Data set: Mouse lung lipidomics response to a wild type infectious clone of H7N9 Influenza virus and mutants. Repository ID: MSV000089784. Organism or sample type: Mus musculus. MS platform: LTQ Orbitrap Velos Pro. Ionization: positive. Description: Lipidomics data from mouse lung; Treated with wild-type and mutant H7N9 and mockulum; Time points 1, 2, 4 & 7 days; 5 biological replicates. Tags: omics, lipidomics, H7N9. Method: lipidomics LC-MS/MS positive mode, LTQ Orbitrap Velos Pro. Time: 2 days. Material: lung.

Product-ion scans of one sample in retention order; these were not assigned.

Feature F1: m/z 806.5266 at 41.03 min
S > 50 %: 607.5359,788.5787 | M 10–50 %: 184.0217,533.6172,589.4903,603.6444,621.6339,665.6000,701.6560,705.6359,719.6215 | W ≤ 10 %: 281.1079,341.3531,385.3498,430.2330,446.3143,505.2816,515.5345,551.5485,566.3734,599.6384,608.5723,625.6832,661.5627,687.6062,694.7148,706.6238,708.5496,720.7550,724.6844,743.4509,747.7047,761.7113,771.8412,774.7461,789.6060

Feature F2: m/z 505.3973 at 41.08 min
S > 50 %: 460.5579 | M 10–50 %: 442.4167,445.4569,487.5025,488.3703 | W ≤ 10 %: 111.0819,155.1726,165.0883,174.1741,193.0361,223.1375,281.0833,297.0345,309.3511,311.8451,352.1860,358.2524,362.2877,363.3476,369.3435,373.4608,375.3593,380.1862,382.2827,401.4232,407.3928,414.3505,417.1358,444.1220,447.4179,448.9481,458.7386,463.5226,470.3906,489.2590,497.0964

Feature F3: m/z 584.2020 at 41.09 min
S > 50 %: 237.0780,239.0746 | M 10–50 %: 238.0786 | W ≤ 10 %: 163.0595,311.0964,312.0987,313.0942,357.0674

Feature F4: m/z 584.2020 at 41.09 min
S > 50 %: 535.1495 | M 10–50 %: 237.0826,239.0891 | W ≤ 10 %: 238.0691,311.2218,313.1308,371.1492,372.0991,373.0950,387.1742,533.5084,535.8432

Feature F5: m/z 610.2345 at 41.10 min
S > 50 %: 355.0680 | M 10–50 %: 149.0441,184.0724,221.0832,239.0934,281.0497,285.0082,299.0604,400.9833 | W ≤ 10 %: 104.1065,105.1102,167.0546,185.0751,225.0413,237.0782,266.9965,268.9778,283.2620,326.9616,334.8205,339.0415,344.9738,373.0782,415.0346,418.9937,425.3211,549.3289,591.4614

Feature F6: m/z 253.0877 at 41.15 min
S > 50 %: 195.0184,211.0300,235.1504 | M 10–50 %: 193.0805,207.2630,217.1461 | W ≤ 10 %: 97.1362,99.0871,109.1455,122.9491,127.1412,133.1439,137.1283,147.0348,150.8995,153.1068,157.1587,161.0855,163.0566,167.1736,168.9993,175.1435,177.1462,182.2145,197.0811,208.0706,217.7940,225.1480,233.1683,238.0924

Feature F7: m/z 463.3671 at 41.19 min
S > 50 %: 351.1227,446.1550 | M 10–50 %: 99.0883,100.0953,141.0408,142.0597,155.1091,156.0611,157.1514,289.1043,290.1556,291.1969,295.0862,303.1831,304.1488,305.1481,307.1007,308.2168,309.1686,322.1693,323.2697,333.1902,445.5072 | W ≤ 10 %: 111.1238,136.9150,143.1901,149.0487,182.9662,184.0515,277.0648,321.2659,351.8251,403.3416,405.4155,418.4863,444.4204

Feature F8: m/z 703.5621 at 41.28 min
S > 50 %: 184.0036 | M 10–50 %: 184.9875,185.9627,685.5926 | W ≤ 10 %: 518.5551,605.5033,643.6254,644.4491,686.4951,703.5641

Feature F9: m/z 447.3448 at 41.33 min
S > 50 %: 141.0892,289.0964 | M 10–50 %: 85.1029,99.0977,148.9615,307.1611 | W ≤ 10 %: 287.6868,289.9453,431.2202

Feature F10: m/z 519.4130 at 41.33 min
S > 50 %: 280.9380,474.3105,501.3949 | M 10–50 %: 284.0560,297.0440,327.0820,354.3118,360.3080,392.3368,398.8963,407.3787,415.0647,443.2197,459.4287,461.3619,467.2959,473.3270,475.9515,483.4854,502.4525,503.1116 | W ≤ 10 %: 142.9805,152.1082,250.9257,265.9631,281.7645,314.2430,325.2210,329.0699,337.3610,348.3032,389.3574,395.3707,401.6623,438.3787,450.9226

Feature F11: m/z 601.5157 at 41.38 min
S > 50 %: 313.2064,601.5214 | M 10–50 %: 239.1555,263.2183,265.2043,271.2090,319.2041,345.2412 | W ≤ 10 %: 131.0088,135.0754,145.0382,159.1280,161.0427,163.1236,175.1072,177.1757,189.0637,201.0954,203.1706,205.1922,229.2053,249.2136,289.2077,314.2443,321.2952,327.2919,339.2468,341.2982,367.3629,503.5132,509.5610,527.5010,538.3820,545.5616,583.4266,584.4539

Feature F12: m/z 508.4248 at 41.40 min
S > 50 %: 463.3763 | M 10–50 %: 445.3167,462.3839 | W ≤ 10 %: 307.2014,464.0682,490.5677,491.4514

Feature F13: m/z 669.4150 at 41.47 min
S > 50 %: 613.3258 | M 10–50 %: 484.4935,571.5267,611.3708,624.4747,651.6108 | W ≤ 10 %: 195.1055,369.2711,383.2881,394.9446,421.6622,423.4196,431.2595,432.3051,463.4421,483.6824,487.5798,498.3806,509.6500,524.3240,537.5060,542.9374,548.8600,557.3389,561.8403,563.9087,570.6125,581.3028,588.6206,593.5400,606.6388,609.2677,614.0729,623.4482,633.6385,650.7847

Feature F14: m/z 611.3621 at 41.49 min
S > 50 %: 500.2413 | M 10–50 %: 443.1753,444.1786,499.2378 | W ≤ 10 %: 149.0447,285.0083,287.0050,357.0672,368.1469,387.1133,388.1165,556.3024

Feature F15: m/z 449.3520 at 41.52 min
S > 50 %: 141.0798,142.1076,290.1948,291.1867 | M 10–50 %: 85.1131,99.0769,100.0978,289.1251,308.1837,309.2223,431.2474 | W ≤ 10 %: 143.1529,148.9810,150.0242,151.0381,155.0548,195.1768,277.2304,307.2111,313.2770,319.1062,335.3852,365.3832,386.4251,388.6514,391.3525,393.1898,404.3463,405.4182,413.4276,421.4580,432.0454,433.1750

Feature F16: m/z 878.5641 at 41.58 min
S > 50 %: 183.9566 | M 10–50 %: 791.5146,878.5582 | W ≤ 10 %: 351.3820,386.3661,517.8381,522.4278,550.4076,567.3715,568.3403,594.3923,633.8076,634.6317,671.6506,693.6055,746.6709,779.5663,792.6056,793.5024,794.3079,816.6205,818.5013,819.6365,820.7344,833.6584,842.2867,860.8142

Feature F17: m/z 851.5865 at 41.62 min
S > 50 %: 607.5785,851.5879 | M 10–50 %: 324.2854,385.3610,566.3117,806.5125 | W ≤ 10 %: 311.2939,325.1026,465.3662,496.2718,608.6893,666.6056,704.1604,764.4930,766.6544,791.6178,792.7367,793.6818,805.2574,807.5697,815.5482,819.6384,833.6367,834.5011

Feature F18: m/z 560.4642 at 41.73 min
S > 50 %: 461.4061 | M 10–50 %: 497.3541,515.3930,542.4791,543.4528 | W ≤ 10 %: 123.0504,183.0193,223.0862,230.9716,295.2286,303.2663,341.2411,367.2651,369.2759,387.2380,397.4722,403.2912,430.3736,431.4795,439.3911,442.3412,443.3289,447.1660,459.0344,462.2237,473.2200,475.7468,479.3081,484.5008,499.2186,500.4260,502.4375,518.3283,524.2232,530.6131,537.8910

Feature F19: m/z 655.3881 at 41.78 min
S > 50 %: 195.0299,637.4974 | M 10–50 %: 225.1554,227.2644,277.2879,283.3080,353.2181,371.3866,449.1867,470.4857,473.3235,512.5939,557.5300,579.4240,580.3785,581.5065,592.6160,599.4258,609.4863,610.6157,638.4871 | W ≤ 10 %: 161.0376,245.1870,299.2764,303.3230,313.3211,337.3341,369.7618,377.2827,388.1814,393.3810,469.2025,483.3795,619.7054,623.8463,646.0702

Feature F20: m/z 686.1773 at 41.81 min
S > 50 %: 355.0683 | M 10–50 %: 149.0444,221.0837,223.0625,225.0422,239.0934,281.0504,285.0080,299.0608,341.0163,342.0173,343.0139,357.0655,359.0274,360.0267,361.0249,429.0867,431.0851 | W ≤ 10 %: 149.9196,150.9223,151.1662,184.0713,192.0923,222.0852,226.0401,227.0381,266.9965,283.0475,290.9799,356.0706,389.4041,430.0843,467.6864,540.2523,587.4606,588.4617

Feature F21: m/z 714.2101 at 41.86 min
S > 50 %: 211.0300,265.2525,375.1883,393.2371,577.6246,578.6063,669.3451 | M 10–50 %: 154.9419,285.3242,295.2603,303.2654,321.3405,355.0241,371.1485,376.1942,394.3670,401.2649,402.2965,403.3610,419.3477,449.3451,450.3620,457.3094,475.4169,573.6567,615.5275,655.7828,670.4589,696.6794 | W ≤ 10 %: 266.2853,324.3525,458.3913,529.4996,654.9088,657.5393,695.8678

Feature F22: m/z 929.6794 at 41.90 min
S > 50 %: 287.0569,844.7306,911.7714 | M 10–50 %: 321.3156,403.4741,469.3512,477.5539,483.3900,527.2770,549.5559,565.6318,572.1133,581.3491,607.5229,625.4577,655.4368,687.5284,691.5239,702.6935,718.6152,719.5100,738.5590,793.7120,842.7982,869.8162,900.0067,912.6464,913.3483 | W ≤ 10 %: 287.9359,427.3541,624.6145,783.5695,789.8357,819.5833,825.6364,841.6713

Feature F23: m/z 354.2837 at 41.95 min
S > 50 %: 103.0636,175.0616 | M 10–50 %: 337.2348 | W ≤ 10 %: 267.0055,309.2126

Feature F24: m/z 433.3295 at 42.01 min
S > 50 %: 127.0710,141.0918,275.1425,289.0976 | M 10–50 %: 85.1133,148.9481,293.1199,307.2194,320.9129,323.0042,415.3686 | W ≤ 10 %: 167.0524,191.1600,209.0676,210.9138,213.0131,261.1474,269.0940,273.0164,279.2547,307.9427,318.9137,322.0627,323.9369,345.1118,351.1477,370.3607,373.2014,375.3928,387.3578,388.3382,389.2408,392.0479,397.3235,414.2568,416.3231

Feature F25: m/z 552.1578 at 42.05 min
S > 50 %: 237.0855 | M 10–50 %: 503.1263,535.0082 | W ≤ 10 %: 238.1204,239.2288,240.2223,489.4798,503.8873,507.4677,533.7139

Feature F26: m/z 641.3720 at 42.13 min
S > 50 %: 195.0100,517.5385 | M 10–50 %: 355.3296,456.5078,483.5746,509.4639,559.1970,560.5899,578.6326,581.4807,582.5866,596.1832,605.8411,622.7443,623.5943 | W ≤ 10 %: 209.0985,279.2565,311.3286,339.3353,352.9768,391.4378,395.3618,455.2342,469.3742,473.4777,478.3867,495.6589,500.4391,501.3610,556.8117,566.4774,583.4644,597.4344,600.1991,624.4496,625.2460

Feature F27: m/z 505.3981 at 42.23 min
S > 50 %: 460.3484,487.4051 | M 10–50 %: 281.0655,282.0649,282.9844,363.2851,417.1676,442.2933,445.2996,447.2099,459.5176,461.3381,488.3283,495.7372,496.8804 | W ≤ 10 %: 232.0003,235.0506,305.3686,307.3645,312.2543,319.2736,360.1495,371.2728,373.1816,375.2946,388.1882,389.4789,401.4667,416.1754,417.9477,427.5247,428.3302,431.2688,443.4093,450.0909,469.5243

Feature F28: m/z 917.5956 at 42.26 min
S > 50 %: 470.3525,799.4971 | M 10–50 %: 219.0666,362.1216,456.3002,469.3163,471.3081,564.3590,592.5106,611.1336,612.6581,629.6165,630.3953,632.4156,686.5880,732.5941,742.3540,743.5674,772.8535,782.5057,819.6780,830.1794,831.5431,832.6456,858.5419,881.7307,898.7709,899.6278,900.6105 | W ≤ 10 %: 203.0688,346.3044,468.1925,576.3560,787.3340,826.6034,872.8955

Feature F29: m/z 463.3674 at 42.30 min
S > 50 %: 290.1717,305.1125,446.1877 | M 10–50 %: 86.0897,99.0998,141.0722,142.1537,155.0857,156.1077,289.1621,291.1027,303.1157,304.1285,308.2041,309.1535,322.2449,323.1871,351.1258,445.4695 | W ≤ 10 %: 143.1562,149.0487,150.0083,157.1198,167.1374,183.1170,277.1303,295.1214,307.3585,321.3116,333.1893,400.2786,403.3072,405.3463,417.3895,418.3189,444.3116

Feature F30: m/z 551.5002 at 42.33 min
S > 50 %: 239.1769,551.4944 | W ≤ 10 %: 109.1123,123.1253,125.0635,137.0887,151.1426,165.1777,169.1082,179.2248,219.2164,221.1694,222.0663,237.1835,240.1498,249.2013,257.2759,295.3143,297.2784,313.3557,444.1582,453.4072,457.3347,469.4511,473.7293,475.3482,488.3799,491.4654,493.3056,495.3384,506.4604,515.3566,532.1882,533.5016,534.3219

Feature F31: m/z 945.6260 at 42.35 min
S > 50 %: 624.4206 | M 10–50 %: 219.0974,261.0618,279.0592,362.1315,799.5243,826.6068 | W ≤ 10 %: 203.1222,278.1010,346.2024,522.3142,524.1807,552.1537,564.1824,578.3227,579.4527,580.3957,598.3695,608.3561,686.4395,715.4225,724.7837,725.6150,743.5129,769.7018,770.6548,783.6281,787.5294,798.5442,828.4546,845.7069,858.5747,885.8019,901.1227,927.1178,927.7227

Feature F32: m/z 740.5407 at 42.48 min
S > 50 %: 695.4662 | M 10–50 %: 647.4570,722.6007 | W ≤ 10 %: 364.3384,375.1983,376.2816,377.2552,402.2243,476.3098,541.5708,555.4744,557.5222,599.5681,600.5255,604.6544,614.6730,619.6511,621.4736,639.4492,642.5835,648.7539,659.4269,677.4863,681.6334,682.5774,693.6196,696.1729,723.6115

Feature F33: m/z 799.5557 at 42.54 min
S > 50 %: 184.0724 | M 10–50 %: 193.0363,219.1735,234.1610,307.1152,363.1771 | W ≤ 10 %: 124.9995,177.0387,185.0760,189.1260,206.1671,219.1368,234.0754,264.0267,412.2902,422.9017,469.2219,525.2797,559.2812,592.5005,616.5004,760.7322,790.2600

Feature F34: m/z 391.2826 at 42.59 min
S > 50 %: 148.9585,279.1150 | M 10–50 %: 113.0728,166.9317,260.9927 | W ≤ 10 %: 233.1059,289.2180,346.2200,355.3156,373.2053

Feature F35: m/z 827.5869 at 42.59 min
S > 50 %: 102.0547,184.0725 | M 10–50 %: 146.9814,243.9946,279.2665,644.4707,767.4747,794.4675 | W ≤ 10 %: 91.0538,91.9442,93.0701,95.0855,97.1007,107.0850,109.1009,119.0848,121.1008,124.9372,135.1164,185.0772,198.9738,203.1772,284.0264,305.9799,306.9803,324.2882,399.2255,500.2738,522.2532,622.4929,643.4716,725.4415,726.4407,768.4712,769.4839,795.4711

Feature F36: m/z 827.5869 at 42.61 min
S > 50 %: 583.5469 | M 10–50 %: 324.2828,361.2694,542.3055,767.5378,768.5474,782.5648 | W ≤ 10 %: 184.0487,269.2598,287.2495,441.2640,496.3159,541.2535,584.2961,628.5076,642.6744,643.6514,644.5679,681.5984,764.5328,769.6154,781.0908,783.4696,797.6229,808.9371,809.6288

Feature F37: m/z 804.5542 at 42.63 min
S > 50 %: 184.0056 | M 10–50 %: 221.9447,619.5483,703.4996 | W ≤ 10 %: 463.2084,494.3134,503.1699,550.4089,564.2741,583.5614,605.5251,717.5778,741.3026,744.4700,745.6145,785.6292,786.6537

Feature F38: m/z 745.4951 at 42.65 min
S > 50 %: 194.9767,551.5710,573.5186 | W ≤ 10 %: 176.9425,184.0444,415.3383,489.2529,507.3679,574.3752,591.6230,727.5685

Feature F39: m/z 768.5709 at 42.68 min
S > 50 %: 198.9732,551.5003 | M 10–50 %: 313.2723 | W ≤ 10 %: 95.0853,97.1007,109.1008,123.1161,137.1318,184.0723,199.9768,216.9836,239.2358,301.2108,302.2139,437.2041,489.2577,490.2593,511.2375,512.2408,693.4401,694.4442

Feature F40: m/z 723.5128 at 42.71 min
S > 50 %: 540.4716 | M 10–50 %: 146.9809,184.0724,664.4644 | W ≤ 10 %: 148.9962,153.8643,154.8681,187.1067,246.2604,268.9593,368.3604,518.4834,552.4937
